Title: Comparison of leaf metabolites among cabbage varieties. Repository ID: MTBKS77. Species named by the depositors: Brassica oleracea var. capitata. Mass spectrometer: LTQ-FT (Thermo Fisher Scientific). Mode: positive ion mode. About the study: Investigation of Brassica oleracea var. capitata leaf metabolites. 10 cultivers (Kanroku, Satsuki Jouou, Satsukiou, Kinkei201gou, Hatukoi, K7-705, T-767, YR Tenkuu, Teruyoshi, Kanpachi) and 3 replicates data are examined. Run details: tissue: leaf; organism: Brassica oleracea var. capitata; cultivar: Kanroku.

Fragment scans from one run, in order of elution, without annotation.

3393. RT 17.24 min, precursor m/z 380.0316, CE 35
above 20% of base peak: 311.933

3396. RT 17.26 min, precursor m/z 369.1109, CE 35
above 20% of base peak: 207.070

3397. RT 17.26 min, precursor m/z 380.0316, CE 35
above 20% of base peak: 311.966

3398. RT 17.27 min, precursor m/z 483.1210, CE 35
above 20% of base peak: 464.774 441.845 425.207 419.034 403.271 394.272 321.116 320.069 283.233
5-20%: 466.535 421.390 353.262 343.670 319.361 316.211 304.212 239.030 233.188 207.053 165.987 165.189 147.023

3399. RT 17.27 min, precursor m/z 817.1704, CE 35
above 20% of base peak: 743.506 729.240 726.896 686.901 686.140 673.050 654.134 557.182 555.226 485.466 439.903 407.053 396.272 236.149
5-20%: 800.830 798.283 776.182 748.400 678.861 609.429 606.328 600.109

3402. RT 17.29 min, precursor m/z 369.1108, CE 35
above 20% of base peak: 207.126
below 5%: 130.151

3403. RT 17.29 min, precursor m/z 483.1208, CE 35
above 20% of base peak: 465.935 465.245 384.313 363.131 321.029
5-20%: 474.071 464.147 441.857 407.382 389.740 385.736 353.910 320.197 318.268 310.151 285.937 283.339 267.158
below 5%: 229.759

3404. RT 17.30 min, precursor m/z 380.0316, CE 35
above 20% of base peak: 311.955

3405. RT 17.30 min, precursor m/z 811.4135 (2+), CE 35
above 20% of base peak: 788.095 737.453 736.629 680.055
5-20%: 1221.592 1165.543 1164.543 1065.524 793.314 722.680 680.956 666.570
below 5%: 1222.535 801.651 727.750 665.807

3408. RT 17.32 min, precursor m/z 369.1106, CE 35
above 20% of base peak: 207.062

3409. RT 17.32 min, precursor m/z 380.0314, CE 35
above 20% of base peak: 312.005

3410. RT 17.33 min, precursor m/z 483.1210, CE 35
above 20% of base peak: 465.409 442.039
5-20%: 454.688 448.921 439.141 436.892 419.188 353.243 335.321 334.692 321.161 320.275 318.274 237.030 232.227 205.219
below 5%: 466.369 364.669 354.243 290.293 283.230 217.250
